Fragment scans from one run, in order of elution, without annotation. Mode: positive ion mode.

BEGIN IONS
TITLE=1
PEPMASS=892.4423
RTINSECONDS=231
147.0752 4
227.1777 3
229.1574 3
230.1143 11
244.1319 9
305.0178 3
316.1485 3
323.1720 15
331.1660 8
377.1771 4
428.2158 100
429.2186 16
430.2209 4
440.2527 6
515.2518 4
528.2751 3
575.2768 7
576.2900 4
587.2685 3
611.3320 3
629.2531 3
655.3135 3
675.3349 3
684.3409 11
699.2898 3
706.3071 5
722.3196 3
840.4321 3
861.5249 3
873.4391 4
883.4623 3
889.4601 5
END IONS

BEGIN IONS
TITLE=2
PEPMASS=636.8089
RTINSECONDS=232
127.0380 5
147.0771 6
159.0932 9
169.1335 27
184.1075 6
186.1219 8
189.0776 6
197.1307 21
199.1472 12
211.1537 6
213.1236 7
213.1598 21
214.1134 6
227.1079 7
229.1215 5
229.1549 100
230.1144 9
230.1581 12
231.1620 7
244.1291 20
263.1391 10
310.2114 24
311.2132 6
312.1920 11
325.1865 7
343.1976 7
381.2253 8
381.2795 9
395.2473 6
409.2788 17
425.2772 19
426.2879 6
440.2513 15
463.2276 6
506.3235 6
534.2135 11
END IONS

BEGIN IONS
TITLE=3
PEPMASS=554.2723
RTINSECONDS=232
116.0714 8
134.0656 3
136.0760 16
137.0797 4
155.0823 7
183.1486 13
184.1499 4
203.1014 3
213.0888 15
213.1276 5
215.1391 3
217.1351 14
229.1574 5
230.1140 100
231.1172 32
232.1174 4
235.1454 10
236.1488 5
245.1279 6
261.1199 6
263.1412 11
269.1576 4
279.1306 3
313.1866 3
332.1405 3
337.2240 24
338.2227 11
359.1296 3
360.1899 6
365.2177 20
366.2226 9
367.2267 3
399.1994 4
400.2048 3
462.2767 3
507.2624 4
END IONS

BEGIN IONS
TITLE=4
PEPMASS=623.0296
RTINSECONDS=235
125.9920 4
248.9796 4
269.9402 4
287.9455 4
289.9455 6
290.9310 4
291.9402 4
331.9545 8
333.9491 5
351.9582 7
353.9547 5
373.9647 4
393.9704 28
395.9692 5
413.9767 13
415.9734 16
455.9885 17
457.9824 7
475.9952 26
477.9894 43
478.9915 4
481.1923 4
527.1946 10
540.0059 100
541.0070 10
558.0166 34
559.0184 4
623.0320 74
END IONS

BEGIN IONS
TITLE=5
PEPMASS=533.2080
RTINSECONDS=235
101.0737 4
110.0686 10
116.0735 3
134.0707 5
143.0802 3
146.0265 47
148.0248 3
155.0853 4
170.1447 3
173.0732 7
183.1495 14
184.0383 4
185.1134 3
187.0780 4
195.1131 8
201.1036 4
209.1311 3
217.1366 3
226.1145 3
228.1382 3
229.0655 14
229.1545 100
230.1601 20
231.0702 3
231.1595 4
237.1052 4
240.0854 4
244.1232 4
249.1307 4
253.0857 4
277.0687 31
282.0803 3
298.1342 4
305.0698 4
340.1719 3
392.1576 3
END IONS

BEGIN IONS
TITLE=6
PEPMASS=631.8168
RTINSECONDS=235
183.1494 7
187.0516 5
187.1156 5
189.0905 4
197.1277 8
212.1534 4
213.0868 9
213.1252 27
214.1332 7
215.1309 5
217.1162 7
229.1555 24
230.1117 100
244.1348 7
245.1104 8
263.1436 5
269.1262 5
272.1746 4
286.1751 9
313.1537 5
334.1563 5
360.1946 15
361.1746 5
365.2182 9
411.2083 5
453.2458 7
456.2581 4
473.0380 12
512.3013 5
554.7751 5
581.3380 4
584.3171 5
611.3418 5
622.0375 11
629.2808 5
629.3669 9
END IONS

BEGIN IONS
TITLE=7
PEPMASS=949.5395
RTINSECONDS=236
213.1243 100
214.1262 18
215.1395 4
230.1145 12
231.0162 4
246.1104 5
262.1081 4
360.1975 9
411.2847 5
463.7124 4
467.2483 5
496.1042 4
602.2573 7
623.3222 5
624.2500 10
653.3727 6
654.3620 7
807.3542 4
851.2438 4
917.9984 4
946.5169 14
947.5020 4
947.9331 5
END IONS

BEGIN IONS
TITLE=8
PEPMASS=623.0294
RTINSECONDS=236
230.1134 7
311.9490 4
331.9553 10
333.9521 5
351.9601 8
353.9579 5
393.9709 20
413.9756 13
415.9706 12
455.9890 19
457.9837 6
475.9935 17
477.9901 38
478.9868 6
527.1935 13
540.0054 97
541.0107 9
558.0167 27
559.0239 4
623.0325 100
END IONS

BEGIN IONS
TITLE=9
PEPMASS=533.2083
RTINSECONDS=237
84.0475 5
96.0471 6
100.0231 10
110.0766 6
119.0459 4
128.0697 6
129.1043 4
142.0505 5
146.0301 32
147.0282 7
147.0764 7
155.0799 5
173.0680 7
176.1141 5
183.1493 6
185.1718 7
188.1437 4
199.0725 4
201.1336 4
213.1275 4
213.9951 4
227.1363 4
229.1547 100
230.1516 5
244.1305 4
245.1262 9
246.1313 4
253.1165 6
273.1687 6
277.0661 24
277.1633 4
307.0573 4
307.2046 4
395.0975 4
409.1951 5
426.2104 5
END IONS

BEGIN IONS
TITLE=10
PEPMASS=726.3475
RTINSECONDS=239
87.0988 7
120.0795 11
146.0244 6
147.1142 6
183.1453 9
212.1032 35
213.1127 7
215.1291 6
227.1732 5
229.1546 100
230.1207 14
230.1670 10
244.1230 31
245.1041 8
250.1147 6
263.0587 5
273.1300 6
279.1378 6
280.2000 5
309.1430 9
326.2089 5
327.1746 9
348.2049 5
360.1881 18
367.2813 6
372.1108 5
401.1170 5
440.2477 29
517.2212 7
548.2935 6
577.2496 6
577.3018 6
622.0627 7
698.3450 5
722.4005 11
724.3859 9
END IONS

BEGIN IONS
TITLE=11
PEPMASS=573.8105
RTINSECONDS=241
118.0868 2
120.0815 3
169.1325 2
171.1497 62
172.1508 6
183.1501 2
195.1135 5
197.1290 3
199.1075 9
199.1442 50
200.1448 3
217.1343 4
227.1035 14
229.1198 3
229.1549 4
230.1127 15
245.1238 4
296.2000 3
302.1501 5
326.1700 3
337.2229 4
342.1827 6
344.1816 28
345.1872 4
365.2171 3
366.1619 4
425.2107 6
426.2189 15
426.7214 8
427.2181 3
455.2647 5
472.2913 3
474.7439 100
475.2456 55
475.7475 21
476.2472 4
END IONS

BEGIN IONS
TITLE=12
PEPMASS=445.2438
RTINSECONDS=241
120.0809 7
127.0871 4
136.0753 100
137.0788 12
155.0820 17
183.1526 9
184.1543 3
188.0656 4
217.1350 39
218.1405 5
229.1547 86
230.1563 9
235.1432 51
236.1468 9
240.1694 5
245.1281 35
246.1287 9
254.1505 7
261.1241 6
262.1209 4
263.1396 10
264.1436 4
269.1472 4
270.1461 5
286.1778 21
287.1841 7
302.1522 9
337.2256 5
338.2280 4
360.1920 7
371.2072 8
372.2057 5
383.2339 31
384.2434 9
399.2034 36
417.2125 7
END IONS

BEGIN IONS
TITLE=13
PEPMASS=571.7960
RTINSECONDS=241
98.0607 3
118.0862 5
126.0552 5
171.1494 70
172.1535 6
195.1116 5
197.1289 4
199.1082 9
199.1443 45
200.1491 7
217.1299 3
227.1026 19
229.1172 5
229.1548 4
230.1148 15
245.1152 4
326.1695 6
327.1724 3
337.2217 3
342.1808 8
344.1807 36
345.1897 4
365.2187 3
366.1613 3
425.2097 5
425.7097 4
426.2157 16
426.7191 12
455.2637 8
456.2695 3
472.2444 3
472.2881 4
474.7437 100
475.2450 49
475.7493 12
555.3262 3
END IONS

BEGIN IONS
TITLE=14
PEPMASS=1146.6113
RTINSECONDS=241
116.0729 7
230.1147 7
376.1844 6
428.2216 6
541.2776 6
594.3258 23
799.4090 6
949.4830 6
1124.6316 6
1144.5714 9
1146.6145 100
END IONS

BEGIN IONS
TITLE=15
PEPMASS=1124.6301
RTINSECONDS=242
199.1420 1
342.1777 1
344.1817 2
455.2132 1
455.2597 2
456.2170 1
456.2613 1
472.2439 8
473.2447 2
486.2627 1
540.3178 1
555.3245 1
583.3253 7
584.3281 2
585.3232 2
653.4008 3
654.4066 2
764.4290 1
781.4600 28
782.4667 14
783.4637 3
784.4734 1
827.4269 2
828.4306 2
829.4484 1
880.5280 2
881.5309 1
882.5277 1
909.4634 1
926.4979 41
927.4177 1
927.4997 22
928.5065 5
929.4978 1
1008.5450 1
1124.6335 100
END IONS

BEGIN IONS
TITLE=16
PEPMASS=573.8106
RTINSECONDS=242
126.0544 6
127.0583 4
167.1161 4
169.1267 3
171.1491 100
172.1549 9
195.1146 7
197.1273 3
199.1087 12
199.1438 61
200.1483 10
217.1336 7
227.1022 24
229.1171 3
229.1546 8
230.1149 17
245.1130 12
247.1275 3
296.2026 4
298.2103 5
326.1657 6
337.2207 6
342.1797 6
344.1815 32
345.1885 7
365.2184 4
425.2082 9
426.2197 12
426.7139 5
455.2682 7
472.2903 7
474.7434 92
475.2457 46
475.7489 16
476.2456 4
494.2199 4
END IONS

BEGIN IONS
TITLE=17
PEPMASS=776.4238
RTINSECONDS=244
112.0853 7
136.0792 5
169.0972 6
215.1387 5
230.1161 22
231.1145 9
244.1252 12
245.1126 100
272.1598 5
274.1289 5
332.1685 6
339.2083 5
340.1667 5
341.1837 10
345.1992 6
355.0660 5
360.1956 6
430.2031 6
475.2512 5
479.3028 5
537.2659 6
547.2892 5
583.3256 7
584.3272 5
585.3185 6
593.2186 6
626.3541 10
668.3429 5
693.4366 5
703.3922 5
707.4019 13
725.4141 23
726.3889 5
726.4273 6
END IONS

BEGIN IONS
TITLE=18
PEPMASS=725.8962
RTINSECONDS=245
101.0722 6
122.0986 5
215.1121 6
215.1416 7
217.1332 9
230.1103 14
230.1550 8
243.0811 5
243.1201 5
244.1296 15
245.1145 100
246.1216 13
263.1379 8
355.1660 9
373.1909 5
393.2491 5
440.2428 4
455.2557 5
483.3014 6
490.2310 4
507.2843 5
550.7431 6
557.3140 5
583.3306 10
606.3688 5
607.3535 5
622.0286 7
624.3593 21
625.3776 9
637.4943 5
668.3149 5
719.3335 6
723.4019 8
723.8851 5
END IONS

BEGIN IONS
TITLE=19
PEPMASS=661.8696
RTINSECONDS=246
86.0969 2
101.0722 3
116.0688 1
148.0590 2
209.0937 2
215.1402 2
227.1016 2
230.1137 3
242.1504 3
244.1306 2
245.1132 100
246.1159 13
261.1657 1
296.1943 2
298.1695 1
342.1820 3
344.1829 1
345.1812 1
355.1619 3
356.1432 1
370.2489 1
373.1689 2
395.2661 1
397.2442 7
398.2474 2
455.2661 3
456.2630 1
472.2913 1
478.3244 1
496.3098 9
497.3163 2
555.3242 2
564.3801 1
583.3235 13
584.3312 3
593.3671 2
END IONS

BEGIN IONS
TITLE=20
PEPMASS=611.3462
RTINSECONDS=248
84.0438 3
86.0953 2
101.0715 2
102.0548 2
116.0693 5
171.1144 2
173.1234 2
197.1289 5
198.1207 2
201.1280 4
217.1349 3
217.1540 2
229.1543 7
230.1108 3
244.1275 3
245.1129 100
246.1163 16
294.1790 2
296.2002 13
297.1985 4
342.1855 5
343.1893 2
355.1593 5
356.1550 2
358.2229 2
368.2708 2
373.1760 4
395.2671 5
396.2695 2
455.2616 6
472.2755 2
492.3279 3
540.3214 2
555.3329 2
583.3332 7
584.3277 2
END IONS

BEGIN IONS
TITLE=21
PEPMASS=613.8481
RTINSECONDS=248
101.0693 5
115.0986 6
169.1376 5
171.1476 4
177.0854 4
197.1268 7
198.1472 4
199.1056 5
199.1433 6
201.1212 8
203.1007 4
211.1539 5
213.1216 4
227.0948 9
229.1527 8
230.1132 13
244.1389 8
245.1117 100
246.1217 9
264.1477 4
296.1952 21
297.2025 5
302.1487 10
342.1844 4
344.1786 9
345.1872 4
367.2679 5
368.2747 4
373.1764 5
395.2613 9
455.2664 5
472.3069 4
473.2722 4
492.3153 5
583.3245 14
584.3235 5
END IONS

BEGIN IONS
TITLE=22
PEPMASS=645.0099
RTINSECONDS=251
86.0947 30
145.0975 43
215.1444 32
229.1579 89
230.1158 45
244.1333 52
245.1150 100
246.1315 31
247.1208 52
252.1350 39
263.1343 30
281.1528 35
298.1557 38
314.0858 35
344.1841 31
399.1532 31
541.2487 31
597.3347 37
645.0059 40
END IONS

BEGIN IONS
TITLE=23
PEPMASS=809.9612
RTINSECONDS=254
215.1382 11
244.1271 11
245.1138 9
312.2045 7
360.1902 100
361.1923 19
373.1910 7
428.2342 5
460.2736 5
624.0581 5
END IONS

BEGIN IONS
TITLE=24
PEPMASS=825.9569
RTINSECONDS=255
101.0699 2
197.1330 4
199.1095 3
199.1307 3
203.1001 3
213.1288 3
227.1027 8
229.1193 3
230.1155 12
244.0794 2
244.1187 7
245.1137 6
247.1306 3
284.0714 3
331.1618 14
344.1804 100
345.1849 20
346.1909 5
355.1546 3
395.2665 10
472.2429 7
529.3040 3
583.3237 10
608.3574 3
626.3646 12
627.3538 5
644.0028 3
707.4047 14
708.4024 8
709.4313 5
725.4149 66
726.4227 19
727.4263 9
791.3541 2
810.4220 4
822.4878 4
END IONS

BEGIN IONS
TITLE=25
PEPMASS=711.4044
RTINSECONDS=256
101.0706 6
106.0480 2
197.1298 2
199.1089 9
200.1445 2
201.1242 2
212.1400 2
227.1037 26
229.1135 3
229.1499 2
230.1132 3
242.1490 4
245.1159 5
247.1298 4
298.1783 4
323.1752 2
326.1706 5
327.1809 3
331.1695 3
342.1811 3
344.1825 100
345.1888 13
346.1942 3
359.2053 2
369.2554 3
395.2722 2
397.2443 13
398.2520 4
454.2417 2
455.2641 3
472.2495 2
496.3136 22
497.3200 3
498.3099 2
583.3228 18
584.3190 6
END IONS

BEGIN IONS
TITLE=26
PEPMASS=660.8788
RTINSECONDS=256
86.0963 4
102.0560 6
127.1276 4
170.0545 4
197.1307 7
198.1308 4
199.1054 4
200.1527 4
219.1342 4
227.1019 41
228.1045 6
229.1507 7
242.1515 7
245.1102 22
247.1230 8
296.1919 7
298.2057 4
342.1722 5
344.0891 4
344.1803 100
345.1752 13
367.2654 4
392.1830 4
395.2624 19
396.2629 4
413.2106 4
455.2621 7
486.2674 4
490.2776 4
583.3207 7
584.3215 6
602.0211 4
END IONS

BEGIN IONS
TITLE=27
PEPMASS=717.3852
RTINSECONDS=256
211.1461 6
229.1531 4
230.1115 5
235.1437 4
244.1341 7
245.1141 100
246.1194 17
247.1216 5
263.1372 5
310.1347 4
324.1698 4
342.1815 6
344.1846 28
346.1953 5
373.1678 4
381.2126 12
397.2469 7
409.2128 19
410.2079 10
411.2153 5
455.2664 14
480.2830 8
496.3127 6
508.2790 34
509.2719 6
518.2384 3
575.8784 3
579.3277 4
580.3543 4
583.3231 22
584.3329 15
603.2146 4
607.3412 24
608.3551 6
609.3539 4
682.3835 4
END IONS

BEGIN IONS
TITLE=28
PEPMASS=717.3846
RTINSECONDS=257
169.1338 2
197.1295 2
229.1542 4
230.1077 2
245.1126 100
246.1140 9
247.1178 2
268.2006 2
292.1201 2
296.2054 2
310.1417 4
342.1826 2
344.1824 4
355.1603 2
373.1684 5
381.2174 10
409.2072 25
410.2115 4
411.2125 2
455.2636 7
456.2699 3
462.2660 2
472.2919 2
480.2820 6
508.2751 36
509.2831 10
510.2841 3
554.3312 3
555.3312 2
583.3231 29
584.3228 15
585.3193 4
607.3459 27
608.3525 7
609.3433 2
682.3965 5
END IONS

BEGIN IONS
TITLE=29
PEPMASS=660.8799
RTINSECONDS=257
98.0984 4
110.0700 5
116.0631 4
118.0849 7
130.0683 7
169.1356 15
189.0743 6
197.1278 10
199.1064 6
209.0897 4
212.0869 4
227.1018 22
229.1535 15
234.0990 5
235.1403 6
245.1159 29
246.1165 6
270.0797 4
296.1978 27
297.2256 4
302.1478 9
312.2036 4
326.1693 10
342.1810 5
344.1830 100
345.1843 19
360.1854 8
393.2547 7
395.2621 9
396.2608 5
453.2108 4
455.2671 9
538.2999 6
583.3201 20
585.3264 4
641.0060 6
END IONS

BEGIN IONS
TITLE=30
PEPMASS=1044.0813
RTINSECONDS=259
245.1144 100
246.1178 9
286.1908 5
326.2093 6
344.1868 5
373.1691 26
583.3338 5
762.3666 5
827.4215 32
828.4324 26
830.4167 6
926.5190 10
960.9590 5
1024.5067 5
1026.5942 6
1044.0961 7
END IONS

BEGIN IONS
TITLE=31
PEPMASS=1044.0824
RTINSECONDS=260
214.1227 2
245.1134 100
246.1172 12
247.1218 4
373.1728 16
536.3423 2
583.3224 4
584.3318 3
596.3264 2
683.3803 2
735.3163 2
747.4054 1
827.4292 31
828.4460 12
829.4399 5
830.4265 2
866.5129 2
926.5023 3
1028.5801 2
1041.0536 1
1044.0938 3
END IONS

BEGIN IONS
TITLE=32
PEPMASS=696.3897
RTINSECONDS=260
148.0600 3
167.1241 2
169.1383 2
183.1097 3
183.1472 3
200.1387 29
201.1400 4
202.1444 3
228.1328 10
245.1133 100
246.1170 13
296.1981 3
314.1956 3
328.2063 3
342.1797 6
343.1877 4
344.1753 4
352.1965 2
355.1561 2
356.1516 2
358.2077 3
359.2010 2
373.1756 7
377.0934 2
409.2601 2
441.2404 2
455.2721 7
472.2956 3
583.3241 19
584.3268 9
585.3448 3
607.3558 2
620.3304 2
622.0234 3
638.3528 2
682.4053 2
END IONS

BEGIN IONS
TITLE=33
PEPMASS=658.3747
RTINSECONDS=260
86.0926 6
120.0763 8
130.0523 6
136.0802 7
209.0964 6
211.1450 17
227.1024 12
230.1095 7
233.1666 7
242.1487 10
243.1612 7
244.1264 7
245.1125 100
246.1182 9
247.1244 6
263.1302 7
296.1982 22
298.2072 8
303.1406 6
342.1818 15
343.1870 11
344.1816 29
365.2307 6
383.2281 5
427.2704 9
428.2056 5
439.2286 6
455.2627 8
456.2729 7
510.3171 6
555.3300 5
583.3209 33
584.2865 6
623.3713 5
641.5203 7
END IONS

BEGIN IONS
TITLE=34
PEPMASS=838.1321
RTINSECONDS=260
101.0683 3
116.0702 3
150.0690 3
152.0600 3
242.1684 4
245.1135 100
246.1156 14
344.1877 5
352.1927 3
360.2164 3
373.1820 3
374.1769 3
378.2100 4
410.1889 3
413.1683 3
453.2484 3
455.2545 8
456.2734 3
469.2358 4
486.2332 3
486.2736 3
540.2823 3
555.3283 4
571.2539 3
583.3201 16
584.3297 8
585.3315 4
635.3394 3
636.3502 4
637.3409 3
644.0038 5
653.3623 15
655.3770 3
762.7230 3
817.9434 3
827.4486 5
END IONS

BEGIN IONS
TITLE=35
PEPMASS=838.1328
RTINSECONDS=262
148.0634 2
201.1284 2
209.0934 3
226.1186 4
227.1077 3
230.1165 3
242.1465 3
245.0570 2
245.1134 100
246.1164 10
296.2026 2
314.1872 2
342.1766 3
355.1624 3
356.1412 2
373.1652 4
374.1795 2
397.2411 2
453.2610 3
455.2562 6
486.2639 5
522.2684 3
537.3041 3
583.3273 12
584.3264 8
625.3799 3
635.3699 3
636.3246 2
638.3502 2
639.3608 6
644.0080 3
653.3619 16
654.3713 8
655.3701 3
827.4341 8
828.4180 3
END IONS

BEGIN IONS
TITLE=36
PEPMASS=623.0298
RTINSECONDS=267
289.9434 7
331.9520 12
351.9623 9
353.9558 5
373.9647 4
393.9707 19
395.9673 5
413.9774 15
415.9711 15
455.9880 17
457.9839 4
475.9932 20
477.9893 41
478.9914 5
540.0059 100
541.0137 11
558.0167 31
559.0204 4
623.0320 88
END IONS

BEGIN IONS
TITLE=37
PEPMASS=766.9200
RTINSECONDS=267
169.1330 5
199.1074 6
219.1466 3
227.1055 19
228.1097 3
230.1152 3
296.1996 6
310.1380 4
344.1831 98
345.1817 24
346.1862 10
347.1901 3
381.2161 8
382.2007 3
395.2697 3
409.2090 47
410.2101 3
411.2168 4
451.2140 3
455.2673 8
480.2809 11
481.2910 5
508.2757 100
509.2752 24
510.2841 5
579.3511 6
583.3240 43
584.3223 17
585.3258 4
607.3453 61
608.3502 18
610.3503 4
682.3926 9
683.4025 3
692.8373 3
764.4287 4
END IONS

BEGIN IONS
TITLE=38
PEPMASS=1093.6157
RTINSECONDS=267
229.1209 9
245.1153 8
344.1803 100
345.1822 13
472.2309 9
535.3253 6
583.3265 8
865.4771 8
879.3374 4
926.4934 41
927.5112 14
928.5059 7
929.4943 4
1025.5461 6
END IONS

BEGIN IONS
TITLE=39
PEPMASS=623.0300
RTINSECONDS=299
289.9435 7
290.9267 4
329.9595 4
331.9525 8
333.9517 4
351.9599 6
352.9463 4
353.9564 6
393.9724 24
413.9765 15
415.9731 12
455.9880 12
457.9817 6
475.9946 21
477.9903 47
478.9890 5
540.0063 98
541.0062 9
558.0156 35
559.0192 6
623.0323 100
END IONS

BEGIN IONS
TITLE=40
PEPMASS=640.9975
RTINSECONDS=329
112.0484 36
135.0070 45
230.1163 37
313.0078 35
423.9530 35
503.9568 40
515.9255 40
602.0185 90
622.0423 43
641.0065 100
END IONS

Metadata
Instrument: maXis
Setting: bioreactor
Time: 3 h
Study: Bile Acid Bioreactor Samples
